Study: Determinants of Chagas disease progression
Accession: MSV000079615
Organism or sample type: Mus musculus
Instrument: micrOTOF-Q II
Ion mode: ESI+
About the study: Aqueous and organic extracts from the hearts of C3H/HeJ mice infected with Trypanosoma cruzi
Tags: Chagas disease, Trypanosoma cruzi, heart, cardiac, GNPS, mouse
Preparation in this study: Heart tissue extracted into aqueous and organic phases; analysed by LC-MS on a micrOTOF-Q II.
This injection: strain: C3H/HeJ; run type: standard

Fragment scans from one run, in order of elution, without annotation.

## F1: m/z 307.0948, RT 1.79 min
241.1161 ... 100.0
238.0926 ... 69.7
124.1011 ... 62.7
123.0941 ... 53.5
120.0582 ... 52.9
213.1230 ... 42.8
186.0481 ... 39.8
204.0517 ... 38.8
95.0757 ... 27.5
148.0608 ... 27.2

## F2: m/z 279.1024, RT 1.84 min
108.0597 ... 100.0
124.1013 ... 87.8
213.1227 ... 34.1
186.0440 ... 33.1
92.0659 ... 28.4
156.0238 ... 22.8
204.0531 ... 21.1
122.0852 ... 10.6
95.0769 ... 7.8
125.0990 ... 5.9

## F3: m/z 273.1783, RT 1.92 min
108.0602 ... 100.0
92.0664 ... 35.5
156.0253 ... 21.7
109.0627 ... 12.8
116.0424 ... 6.6
93.0698 ... 4.8
110.0752 ... 4.7

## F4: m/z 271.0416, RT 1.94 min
108.0600 ... 100.0
92.0668 ... 31.4
156.0250 ... 12.6
116.0427 ... 11.5
109.0624 ... 8.8
271.0445 ... 4.3

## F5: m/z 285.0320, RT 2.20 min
108.0600 ... 100.0
92.0658 ... 36.3
156.0253 ... 17.5
130.0305 ... 7.1
109.0636 ... 5.1

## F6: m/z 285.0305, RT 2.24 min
108.0598 ... 100.0
92.0646 ... 48.2
156.0215 ... 19.1
130.0321 ... 9.0

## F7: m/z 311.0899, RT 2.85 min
156.0906 ... 100.0
108.0605 ... 68.6
311.0888 ... 26.6
92.0662 ... 22.0
245.1151 ... 18.3
154.0748 ... 17.1
156.0259 ... 15.7
173.0699 ... 14.7
230.0891 ... 12.0
218.0346 ... 8.9

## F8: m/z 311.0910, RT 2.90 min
156.0898 ... 100.0
311.0887 ... 77.4
108.0591 ... 68.7
245.1138 ... 50.5
218.0337 ... 20.0
156.0251 ... 17.0
92.0665 ... 16.4
173.0723 ... 12.5
154.0726 ... 12.0
230.0872 ... 10.9

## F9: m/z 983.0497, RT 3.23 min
120.1220 ... 100.0
129.1473 ... 81.6
447.2887 ... 71.1
980.8105 ... 69.5
300.1952 ... 58.2
918.9321 ... 56.5
925.0487 ... 54.4
924.8127 ... 51.5
894.4095 ... 45.6
981.0355 ... 45.6

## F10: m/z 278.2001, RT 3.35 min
191.1920 ... 100.0
117.1422 ... 64.4
218.2269 ... 63.8
233.2569 ... 60.4
105.1379 ... 47.8
205.2129 ... 43.3
91.1154 ... 38.8
204.2042 ... 30.2
203.1948 ... 29.7
155.1754 ... 26.7

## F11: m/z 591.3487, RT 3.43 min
278.2763 ... 100.0
233.2104 ... 30.5
279.2789 ... 26.9
234.2097 ... 7.3
280.2862 ... 6.2
191.1458 ... 4.4

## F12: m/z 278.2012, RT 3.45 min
191.0974 ... 100.0
233.1428 ... 92.1
278.1994 ... 77.3
218.1202 ... 66.6
117.0847 ... 53.9
205.1117 ... 52.1
105.0857 ... 42.2
91.0704 ... 39.6
203.0963 ... 36.8
204.1038 ... 29.5

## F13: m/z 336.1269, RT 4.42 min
268.1693 ... 100.0
308.1720 ... 66.2
269.1739 ... 34.0
212.1675 ... 26.1
298.1559 ... 24.9
316.1656 ... 24.5
280.1411 ... 19.4
334.1835 ... 18.8
184.1663 ... 16.5
309.1707 ... 12.5

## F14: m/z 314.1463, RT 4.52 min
268.1420 ... 100.0
269.1442 ... 25.7
212.1472 ... 11.8
184.1461 ... 8.7
285.1415 ... 5.1
240.1414 ... 4.9
241.1456 ... 4.6
213.1492 ... 4.4

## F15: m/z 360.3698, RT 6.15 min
360.3648 ... 100.0
268.3064 ... 72.3
269.3139 ... 15.2
91.0689 ... 13.0
358.3767 ... 11.7
192.9715 ... 5.1
248.9625 ... 4.1

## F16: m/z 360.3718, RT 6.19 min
268.3087 ... 100.0
269.3094 ... 47.0
91.0684 ... 38.9
210.9440 ... 7.3
268.1056 ... 4.9

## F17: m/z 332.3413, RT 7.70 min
332.3411 ... 100.0
240.2768 ... 52.1
91.0708 ... 25.7
241.2841 ... 13.2

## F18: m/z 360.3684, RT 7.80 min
360.3686 ... 100.0
268.3103 ... 71.4
91.0685 ... 22.6
269.3077 ... 14.6
303.1713 ... 8.2
268.0990 ... 7.6
273.1655 ... 5.7
317.1849 ... 5.7
357.1874 ... 5.7
269.1483 ... 5.5

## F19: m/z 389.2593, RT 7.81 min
387.2518 ... 100.0
149.0323 ... 65.2
343.3022 ... 45.5

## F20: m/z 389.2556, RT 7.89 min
389.2537 ... 100.0
387.2414 ... 12.8
350.2659 ... 4.0
359.2777 ... 3.7

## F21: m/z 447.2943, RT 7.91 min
447.2939 ... 100.0
445.2720 ... 13.4
345.1975 ... 4.1
375.2393 ... 3.7
273.1676 ... 1.7

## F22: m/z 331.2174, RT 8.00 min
331.2154 ... 100.0
240.2781 ... 31.9
329.1966 ... 11.9
91.0669 ... 7.9
241.2892 ... 7.3
273.1887 ... 5.0

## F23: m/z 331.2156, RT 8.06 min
331.2162 ... 100.0
240.2778 ... 33.2
91.0704 ... 23.5
329.1942 ... 11.4
241.2763 ... 10.9
246.1591 ... 3.5
285.6945 ... 3.3
328.6816 ... 3.2
124.0981 ... 3.1

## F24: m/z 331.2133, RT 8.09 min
331.2135 ... 100.0
240.2797 ... 25.7
329.1968 ... 13.9
91.0718 ... 13.4
241.2788 ... 4.4

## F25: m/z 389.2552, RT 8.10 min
389.2517 ... 100.0
387.2387 ... 9.0
264.2827 ... 2.6
287.1380 ... 1.5

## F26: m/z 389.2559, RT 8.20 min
389.2530 ... 100.0
387.2404 ... 7.7
316.1489 ... 1.7
255.1719 ... 1.5
341.2016 ... 0.9

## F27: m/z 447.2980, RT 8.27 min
447.2934 ... 100.0
445.2690 ... 8.2
444.3000 ... 1.2
345.2015 ... 1.1

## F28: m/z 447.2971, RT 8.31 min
447.2921 ... 100.0
445.2646 ... 10.7
273.1750 ... 2.2
345.1945 ... 1.7
399.2399 ... 1.2
194.1116 ... 1.1
390.2503 ... 1.1
313.2020 ... 1.0
444.9341 ... 0.7

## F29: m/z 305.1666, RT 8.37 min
303.1741 ... 100.0

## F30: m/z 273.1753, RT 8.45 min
273.1754 ... 100.0
271.1526 ... 10.1
270.3238 ... 8.0
161.0905 ... 4.8
